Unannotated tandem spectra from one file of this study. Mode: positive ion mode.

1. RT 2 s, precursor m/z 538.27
262.07 | 5 / 280.09 | 53 / 281.10 | 6 / 409.19 | 4 / 450.25 | 5 / 519.31 | 100 / 520.31 | 29

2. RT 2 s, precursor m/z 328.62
166.96 | 10 / 211.14 | 6 / 228.20 | 4 / 239.04 | 4 / 257.20 | 7 / 258.13 | 8 / 260.20 | 4 / 268.13 | 5 / 271.14 | 4 / 282.00 | 4 / 283.13 | 19 / 283.92 | 20 / 285.23 | 9 / 286.03 | 7 / 291.39 | 37 / 292.12 | 37 / 292.95 | 5 / 298.19 | 5 / 299.13 | 8 / 300.19 | 36 / 301.12 | 13 / 310.09 | 66 / 311.19 | 36 / 312.08 | 29 / 313.06 | 100 / 314.09 | 37 / 318.96 | 18 / 319.73 | 8

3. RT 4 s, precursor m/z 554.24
296.07 | 10 / 425.11 | 14 / 535.23 | 100 / 536.42 | 24

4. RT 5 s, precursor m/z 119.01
57.81 | 25 / 58.83 | 100 / 59.82 | 30 / 90.97 | 10 / 106.87 | 4 / 108.50 | 5

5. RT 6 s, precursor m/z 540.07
262.00 | 2 / 263.01 | 2 / 280.09 | 15 / 281.10 | 20 / 282.05 | 17 / 410.30 | 2 / 411.19 | 4 / 452.32 | 4 / 503.27 | 4 / 515.25 | 5 / 519.38 | 3 / 521.30 | 100 / 522.30 | 16 / 524.49 | 3 / 530.27 | 3

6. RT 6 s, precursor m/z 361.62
132.88 | 6 / 161.49 | 8 / 235.23 | 6 / 237.19 | 14 / 243.99 | 10 / 244.79 | 6 / 246.08 | 14 / 248.09 | 6 / 249.53 | 11 / 250.21 | 9 / 271.00 | 13 / 273.14 | 5 / 277.05 | 8 / 279.62 | 20 / 280.30 | 12 / 285.91 | 8 / 288.91 | 13 / 290.46 | 9 / 315.19 | 16 / 318.10 | 5 / 322.15 | 10 / 323.13 | 7 / 330.18 | 5 / 331.21 | 5 / 343.09 | 100 / 344.18 | 14 / 347.76 | 6 / 351.98 | 28

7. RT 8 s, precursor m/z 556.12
280.08 | 8 / 298.17 | 30 / 299.07 | 4 / 400.29 | 2 / 426.10 | 3 / 427.04 | 9 / 468.33 | 3 / 509.15 | 4 / 509.65 | 3 / 515.00 | 2 / 525.23 | 4 / 536.34 | 2 / 537.27 | 100 / 538.29 | 34 / 545.88 | 3

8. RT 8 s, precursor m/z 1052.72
507.05 | 4 / 519.45 | 7 / 537.47 | 41 / 555.40 | 100 / 556.41 | 12 / 722.50 | 4 / 727.32 | 3 / 753.45 | 5 / 1003.51 | 4 / 1007.50 | 6 / 1015.37 | 10 / 1021.64 | 5 / 1033.54 | 48 / 1034.62 | 17

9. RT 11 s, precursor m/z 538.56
262.14 | 3 / 280.16 | 49 / 281.15 | 6 / 409.19 | 4 / 450.36 | 4 / 519.41 | 100 / 520.31 | 24

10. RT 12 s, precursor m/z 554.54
295.93 | 6 / 425.12 | 22 / 426.12 | 2 / 535.23 | 100 / 536.18 | 32

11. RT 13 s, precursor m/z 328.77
128.91 | 3 / 166.93 | 21 / 184.97 | 13 / 197.09 | 3 / 225.31 | 4 / 229.14 | 3 / 237.09 | 3 / 253.13 | 5 / 255.10 | 3 / 258.19 | 5 / 269.21 | 7 / 282.18 | 4 / 283.13 | 24 / 284.09 | 16 / 285.15 | 5 / 287.28 | 3 / 288.22 | 4 / 291.86 | 41 / 292.58 | 24 / 298.41 | 3 / 299.12 | 5 / 300.21 | 17 / 301.19 | 17 / 310.19 | 51 / 311.26 | 52 / 312.17 | 40 / 313.12 | 100 / 314.17 | 16

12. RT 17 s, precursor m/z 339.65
135.00 | 2 / 142.81 | 5 / 175.90 | 2 / 176.98 | 2 / 226.24 | 2 / 241.12 | 4 / 249.07 | 3 / 253.06 | 8 / 255.11 | 5 / 267.16 | 3 / 268.12 | 4 / 269.16 | 2 / 282.14 | 3 / 283.21 | 4 / 293.13 | 3 / 295.13 | 2 / 304.37 | 18 / 307.05 | 12 / 307.99 | 7 / 310.13 | 4 / 311.14 | 5 / 312.05 | 3 / 315.49 | 3 / 321.06 | 5 / 322.23 | 37 / 323.18 | 11 / 324.19 | 100 / 325.15 | 7

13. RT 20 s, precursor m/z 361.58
161.89 | 10 / 191.63 | 8 / 214.21 | 10 / 237.16 | 26 / 244.14 | 10 / 245.93 | 19 / 249.66 | 23 / 250.28 | 9 / 277.10 | 18 / 279.64 | 58 / 285.12 | 18 / 285.88 | 24 / 292.83 | 8 / 315.20 | 10 / 317.05 | 7 / 322.13 | 15 / 323.24 | 9 / 325.23 | 9 / 331.19 | 10 / 332.91 | 8 / 343.04 | 100 / 344.33 | 28 / 346.32 | 12 / 348.75 | 8 / 351.55 | 12 / 352.15 | 16 / 355.26 | 10 / 357.23 | 8

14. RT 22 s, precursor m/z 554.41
296.03 | 9 / 425.18 | 24 / 426.21 | 4 / 515.29 | 3 / 533.36 | 3 / 535.25 | 100 / 536.26 | 31 / 541.29 | 2

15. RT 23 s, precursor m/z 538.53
262.10 | 4 / 280.12 | 51 / 281.13 | 8 / 409.20 | 5 / 450.30 | 5 / 519.31 | 100 / 520.29 | 32

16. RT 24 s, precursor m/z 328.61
166.97 | 11 / 200.06 | 4 / 206.05 | 2 / 236.04 | 3 / 238.08 | 3 / 239.04 | 2 / 257.18 | 2 / 258.08 | 6 / 268.91 | 2 / 270.03 | 5 / 283.12 | 17 / 283.72 | 7 / 284.28 | 3 / 285.08 | 6 / 287.13 | 6 / 291.66 | 15 / 292.46 | 17 / 294.18 | 4 / 295.18 | 5 / 300.16 | 7 / 301.07 | 11 / 306.67 | 4 / 310.18 | 30 / 311.11 | 31 / 312.22 | 25 / 313.11 | 100 / 314.10 | 18 / 319.23 | 2

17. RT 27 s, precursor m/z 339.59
134.83 | 4 / 142.81 | 6 / 160.95 | 7 / 162.98 | 4 / 206.06 | 3 / 213.20 | 4 / 253.19 | 11 / 254.21 | 11 / 255.13 | 5 / 263.14 | 3 / 267.21 | 3 / 268.28 | 4 / 269.31 | 13 / 282.06 | 7 / 283.17 | 10 / 295.22 | 7 / 297.06 | 3 / 304.39 | 30 / 306.92 | 4 / 308.21 | 30 / 310.17 | 17 / 311.15 | 5 / 312.30 | 8 / 321.05 | 9 / 322.21 | 100 / 323.21 | 8 / 324.18 | 90 / 325.20 | 48

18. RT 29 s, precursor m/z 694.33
333.23 | 11 / 350.91 | 5 / 522.04 | 15 / 531.27 | 26 / 537.23 | 13 / 562.18 | 18 / 574.18 | 6 / 583.27 | 5 / 619.09 | 5 / 626.27 | 6 / 630.36 | 5 / 633.27 | 5 / 634.27 | 5 / 645.54 | 83 / 649.23 | 100 / 650.17 | 31 / 656.22 | 12 / 663.44 | 29 / 664.40 | 42 / 675.41 | 42 / 676.00 | 33 / 676.51 | 45 / 677.49 | 11 / 679.41 | 11

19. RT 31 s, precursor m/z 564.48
262.07 | 2 / 280.08 | 23 / 281.08 | 3 / 306.17 | 33 / 307.16 | 5 / 409.20 | 12 / 410.16 | 3 / 435.19 | 30 / 436.23 | 7 / 476.35 | 5 / 545.27 | 100 / 545.79 | 12 / 546.34 | 31

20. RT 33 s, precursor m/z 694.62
408.09 | 8 / 419.39 | 11 / 431.05 | 9 / 436.17 | 12 / 513.23 | 11 / 563.12 | 13 / 565.33 | 13 / 566.35 | 10 / 583.36 | 8 / 603.33 | 15 / 604.55 | 7 / 606.59 | 8 / 612.42 | 19 / 618.18 | 9 / 622.54 | 10 / 632.55 | 8 / 633.41 | 8 / 639.13 | 9 / 645.54 | 47 / 649.29 | 79 / 650.29 | 49 / 658.32 | 8 / 662.81 | 17 / 663.34 | 10 / 664.47 | 9 / 666.00 | 12 / 675.27 | 100 / 676.45 | 57

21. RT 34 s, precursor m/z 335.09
118.09 | 3 / 223.96 | 7 / 226.78 | 3 / 236.14 | 3 / 251.09 | 4 / 261.89 | 7 / 262.92 | 8 / 278.26 | 12 / 279.07 | 4 / 280.38 | 5 / 287.61 | 8 / 289.27 | 4 / 290.17 | 100 / 291.08 | 38 / 292.15 | 14 / 298.70 | 40 / 299.87 | 30 / 304.85 | 9 / 308.85 | 9 / 310.41 | 3 / 316.25 | 9 / 317.15 | 18 / 318.22 | 5 / 319.09 | 4 / 320.17 | 72 / 323.13 | 12 / 326.65 | 4 / 334.81 | 10

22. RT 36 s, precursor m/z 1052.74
519.60 | 7 / 525.36 | 5 / 537.34 | 100 / 555.37 | 57 / 556.41 | 8 / 623.42 | 3 / 647.92 | 9 / 691.53 | 7 / 719.32 | 4 / 727.50 | 3 / 809.40 | 4 / 905.14 | 3 / 991.46 | 11 / 1021.43 | 4 / 1028.23 | 3 / 1031.95 | 5 / 1033.47 | 27 / 1034.13 | 7 / 1034.73 | 6

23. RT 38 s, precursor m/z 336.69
135.08 | 4 / 207.50 | 4 / 237.32 | 4 / 250.06 | 10 / 251.14 | 4 / 251.92 | 11 / 253.04 | 16 / 266.27 | 5 / 273.32 | 5 / 277.27 | 6 / 277.98 | 9 / 285.82 | 13 / 290.37 | 8 / 291.18 | 100 / 291.76 | 6 / 292.36 | 14 / 299.84 | 96 / 301.28 | 18 / 306.14 | 8 / 308.14 | 16 / 309.09 | 9 / 314.23 | 3 / 318.21 | 18 / 319.17 | 40 / 320.18 | 6 / 321.20 | 53 / 322.15 | 26 / 327.45 | 20

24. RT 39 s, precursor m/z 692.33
347.19 | 4 / 359.02 | 4 / 365.27 | 7 / 366.21 | 8 / 377.43 | 4 / 434.13 | 37 / 434.82 | 11 / 463.87 | 5 / 509.29 | 18 / 510.19 | 8 / 511.21 | 49 / 527.28 | 12 / 528.31 | 19 / 529.22 | 60 / 530.16 | 13 / 537.47 | 5 / 601.31 | 13 / 601.89 | 5 / 610.26 | 12 / 611.24 | 11 / 620.03 | 6 / 630.29 | 9 / 631.26 | 100 / 632.18 | 6 / 661.34 | 22 / 673.32 | 68 / 674.35 | 18 / 676.21 | 6

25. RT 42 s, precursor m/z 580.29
295.89 | 3 / 322.05 | 4 / 409.33 | 3 / 425.10 | 34 / 426.25 | 4 / 451.12 | 69 / 452.32 | 10 / 535.01 | 3 / 543.55 | 3 / 560.78 | 3 / 561.33 | 100 / 562.29 | 23

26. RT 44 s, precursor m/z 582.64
296.04 | 3 / 298.09 | 4 / 324.17 | 6 / 425.12 | 23 / 426.18 | 4 / 427.07 | 3 / 452.20 | 4 / 453.18 | 45 / 454.19 | 7 / 563.29 | 100 / 564.24 | 28

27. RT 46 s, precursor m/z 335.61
172.11 | 5 / 187.97 | 5 / 237.29 | 5 / 251.29 | 10 / 260.22 | 6 / 272.01 | 19 / 274.35 | 7 / 276.02 | 5 / 278.93 | 7 / 286.94 | 7 / 289.23 | 6 / 290.05 | 22 / 290.88 | 36 / 298.90 | 5 / 299.75 | 8 / 300.41 | 9 / 306.14 | 8 / 306.79 | 5 / 308.25 | 7 / 308.86 | 8 / 309.92 | 5 / 317.15 | 45 / 318.23 | 15 / 319.03 | 7 / 320.26 | 100 / 321.21 | 13 / 324.71 | 5 / 326.16 | 29

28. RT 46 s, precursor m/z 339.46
109.05 | 3 / 141.84 | 2 / 161.03 | 3 / 176.17 | 4 / 177.19 | 4 / 206.23 | 4 / 213.11 | 3 / 226.29 | 3 / 234.82 | 2 / 236.96 | 2 / 241.19 | 3 / 248.83 | 4 / 253.11 | 4 / 267.05 | 7 / 269.09 | 4 / 281.98 | 3 / 283.11 | 3 / 294.92 | 4 / 304.36 | 9 / 307.13 | 10 / 311.32 | 7 / 321.16 | 20 / 322.32 | 34 / 323.10 | 3 / 324.14 | 100 / 324.64 | 3 / 325.25 | 4 / 329.67 | 2

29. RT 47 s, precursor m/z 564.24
280.11 | 23 / 281.20 | 3 / 306.09 | 28 / 307.07 | 5 / 409.20 | 12 / 410.17 | 2 / 435.22 | 29 / 436.23 | 6 / 476.31 | 4 / 545.32 | 100 / 546.34 | 32

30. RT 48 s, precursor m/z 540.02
280.07 | 16 / 281.10 | 22 / 282.17 | 20 / 411.20 | 4 / 452.28 | 3 / 503.22 | 7 / 504.23 | 3 / 515.26 | 11 / 519.33 | 4 / 521.36 | 100 / 522.38 | 11 / 524.45 | 6 / 530.38 | 6 / 530.96 | 3

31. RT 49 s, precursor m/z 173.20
118.91 | 2 / 126.82 | 100 / 128.11 | 3 / 130.97 | 8 / 144.67 | 45 / 154.82 | 28 / 156.02 | 3 / 162.78 | 8 / 172.95 | 3

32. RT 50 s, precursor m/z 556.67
279.89 | 8 / 295.34 | 7 / 298.24 | 34 / 300.18 | 11 / 354.38 | 8 / 393.82 | 14 / 407.22 | 8 / 427.13 | 15 / 428.14 | 15 / 441.13 | 21 / 483.91 | 7 / 487.50 | 10 / 489.25 | 7 / 496.13 | 8 / 498.07 | 11 / 509.89 | 8 / 510.50 | 11 / 512.33 | 14 / 514.97 | 29 / 521.81 | 9 / 526.38 | 8 / 536.82 | 11 / 537.64 | 11 / 538.26 | 100 / 539.25 | 38 / 541.41 | 36 / 546.80 | 17 / 547.47 | 19

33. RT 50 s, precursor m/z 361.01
149.00 | 12 / 161.55 | 19 / 185.23 | 14 / 204.11 | 18 / 229.02 | 20 / 237.12 | 14 / 246.04 | 11 / 262.04 | 10 / 264.02 | 8 / 279.37 | 8 / 280.01 | 31 / 285.87 | 14 / 293.62 | 11 / 311.46 | 16 / 315.16 | 24 / 317.38 | 18 / 322.12 | 16 / 330.13 | 35 / 331.23 | 8 / 335.21 | 12 / 342.20 | 100 / 343.03 | 48 / 343.58 | 11 / 344.16 | 8 / 345.16 | 18 / 351.38 | 66 / 352.25 | 9 / 352.84 | 26

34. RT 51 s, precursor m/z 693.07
369.05 | 4 / 377.37 | 60 / 378.37 | 6 / 395.32 | 21 / 434.11 | 24 / 434.68 | 40 / 521.31 | 4 / 527.32 | 4 / 529.59 | 3 / 530.16 | 15 / 564.41 | 4 / 578.14 | 4 / 602.15 | 20 / 603.23 | 5 / 610.57 | 19 / 612.51 | 4 / 632.13 | 9 / 633.41 | 4 / 648.49 | 9 / 649.27 | 27 / 662.34 | 12 / 673.42 | 100 / 674.39 | 54 / 675.25 | 17 / 675.76 | 4 / 677.04 | 5 / 682.83 | 10 / 683.46 | 6

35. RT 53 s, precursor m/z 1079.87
564.09 | 5 / 581.38 | 44 / 582.47 | 100 / 583.52 | 30 / 737.18 | 4 / 899.27 | 4 / 905.18 | 5 / 918.38 | 21 / 1060.64 | 80 / 1061.82 | 22

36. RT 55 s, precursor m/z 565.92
280.11 | 22 / 281.11 | 3 / 290.09 | 2 / 308.16 | 27 / 309.17 | 3 / 409.15 | 9 / 437.24 | 19 / 478.39 | 4 / 547.32 | 100 / 548.35 | 27

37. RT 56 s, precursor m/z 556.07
280.09 | 7 / 298.05 | 29 / 299.15 | 9 / 426.03 | 3 / 427.12 | 18 / 428.10 | 4 / 474.62 | 2 / 509.24 | 3 / 525.12 | 4 / 535.14 | 3 / 536.22 | 2 / 537.24 | 100 / 538.20 | 24 / 541.35 | 6 / 543.08 | 2 / 547.34 | 3

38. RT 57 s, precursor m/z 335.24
105.82 | 5 / 159.00 | 4 / 230.27 | 4 / 245.09 | 5 / 251.18 | 4 / 262.09 | 4 / 276.91 | 6 / 289.09 | 14 / 290.13 | 100 / 291.06 | 76 / 298.81 | 37 / 299.39 | 45 / 300.26 | 69 / 305.69 | 10 / 307.32 | 21 / 308.41 | 10 / 309.00 | 6 / 314.36 | 4 / 317.07 | 43 / 318.34 | 29 / 320.14 | 79 / 323.18 | 13 / 325.64 | 4 / 326.23 | 17

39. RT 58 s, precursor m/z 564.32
280.10 | 23 / 281.16 | 3 / 288.07 | 2 / 306.13 | 29 / 307.14 | 4 / 409.18 | 14 / 410.20 | 3 / 435.24 | 31 / 436.36 | 7 / 476.29 | 5 / 545.32 | 100 / 546.30 | 31

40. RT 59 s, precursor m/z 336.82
237.28 | 3 / 246.04 | 5 / 252.23 | 3 / 265.27 | 4 / 270.18 | 3 / 276.05 | 4 / 277.15 | 5 / 278.08 | 6 / 280.07 | 6 / 285.68 | 12 / 286.75 | 4 / 290.42 | 5 / 291.13 | 41 / 292.05 | 12 / 293.17 | 5 / 299.77 | 100 / 300.35 | 19 / 300.94 | 16 / 304.34 | 5 / 306.18 | 12 / 308.21 | 9 / 308.94 | 4 / 318.01 | 34 / 319.18 | 18 / 321.16 | 34 / 322.18 | 8 / 327.12 | 9 / 327.73 | 4

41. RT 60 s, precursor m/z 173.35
126.77 | 100 / 128.00 | 3 / 144.88 | 33 / 154.88 | 56 / 156.04 | 3 / 162.82 | 9

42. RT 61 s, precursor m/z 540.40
280.13 | 13 / 281.13 | 18 / 282.12 | 16 / 411.16 | 4 / 452.29 | 3 / 503.28 | 5 / 515.25 | 7 / 519.37 | 4 / 521.27 | 100 / 522.33 | 8 / 524.30 | 2 / 530.28 | 5

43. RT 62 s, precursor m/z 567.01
280.09 | 13 / 281.11 | 12 / 308.14 | 13 / 309.16 | 15 / 438.24 | 6 / 479.33 | 2 / 548.33 | 100 / 549.35 | 15

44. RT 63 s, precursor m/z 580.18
295.98 | 3 / 322.04 | 5 / 409.26 | 3 / 425.14 | 27 / 426.16 | 4 / 451.13 | 57 / 452.22 | 11 / 560.55 | 3 / 561.26 | 100 / 562.34 | 31 / 570.27 | 3

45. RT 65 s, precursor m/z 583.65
296.96 | 4 / 298.25 | 3 / 299.27 | 2 / 308.10 | 3 / 324.17 | 4 / 325.24 | 6 / 396.47 | 3 / 410.38 | 3 / 425.29 | 5 / 426.21 | 4 / 453.28 | 4 / 454.16 | 22 / 455.20 | 4 / 468.38 | 2 / 495.45 | 2 / 524.49 | 4 / 537.26 | 33 / 538.41 | 2 / 546.32 | 3 / 552.79 | 3 / 553.53 | 5 / 554.42 | 16 / 564.28 | 100 / 565.34 | 18 / 567.46 | 4

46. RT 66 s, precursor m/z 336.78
134.98 | 8 / 251.15 | 16 / 252.01 | 18 / 253.18 | 3 / 255.14 | 9 / 264.00 | 6 / 265.18 | 5 / 266.13 | 4 / 277.11 | 3 / 279.05 | 6 / 280.20 | 4 / 286.25 | 6 / 290.02 | 9 / 291.12 | 57 / 291.69 | 26 / 299.87 | 100 / 300.74 | 12 / 304.19 | 6 / 306.19 | 6 / 308.12 | 11 / 309.32 | 4 / 311.51 | 6 / 317.99 | 11 / 319.17 | 45 / 321.15 | 24 / 322.10 | 17 / 327.15 | 14 / 327.81 | 10

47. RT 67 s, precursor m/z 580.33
296.12 | 3 / 322.14 | 4 / 409.50 | 3 / 425.14 | 24 / 426.16 | 7 / 448.23 | 2 / 451.16 | 63 / 452.18 | 13 / 561.26 | 100 / 562.36 | 29

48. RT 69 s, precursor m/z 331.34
146.09 | 5 / 211.10 | 23 / 240.87 | 9 / 255.73 | 4 / 260.36 | 4 / 270.18 | 18 / 271.05 | 9 / 274.27 | 5 / 275.14 | 29 / 287.12 | 33 / 288.04 | 37 / 295.23 | 10 / 303.14 | 17 / 313.23 | 100 / 314.25 | 37 / 315.16 | 26 / 316.17 | 24 / 317.23 | 14 / 321.61 | 19 / 323.38 | 46

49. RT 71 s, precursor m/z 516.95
240.11 | 81 / 241.09 | 77 / 258.01 | 6 / 259.16 | 4 / 276.09 | 23 / 277.07 | 20 / 345.12 | 4 / 346.16 | 5 / 353.44 | 4 / 354.16 | 3 / 355.16 | 3 / 356.25 | 2 / 387.23 | 4 / 388.15 | 6 / 411.37 | 3 / 426.15 | 2 / 434.46 | 4 / 435.18 | 5 / 470.26 | 12 / 488.33 | 13 / 497.74 | 5 / 498.26 | 100 / 499.27 | 7 / 500.14 | 3 / 507.11 | 4

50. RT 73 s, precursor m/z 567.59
280.08 | 10 / 281.09 | 9 / 308.18 | 13 / 309.19 | 13 / 410.20 | 2 / 438.22 | 5 / 479.34 | 4 / 548.35 | 100 / 549.41 | 8

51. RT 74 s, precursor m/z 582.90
298.27 | 2 / 324.19 | 3 / 325.15 | 2 / 425.22 | 7 / 426.22 | 11 / 427.14 | 2 / 428.33 | 4 / 453.23 | 10 / 454.16 | 25 / 455.20 | 3 / 511.28 | 3 / 536.35 | 2 / 564.28 | 100 / 565.26 | 14 / 573.83 | 4

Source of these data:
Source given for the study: Data from multiple bacteria
Mass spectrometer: LTQ FT
Preparation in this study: Direct infusion of bacterial extracts or nanoDESI-MS/MS sampling from agar cultures on LTQ FT instrument.
Method: direct infusion of extract, LTQ FT
Project: Molecular networking as a dereplication strategy -Figure 4
MassIVE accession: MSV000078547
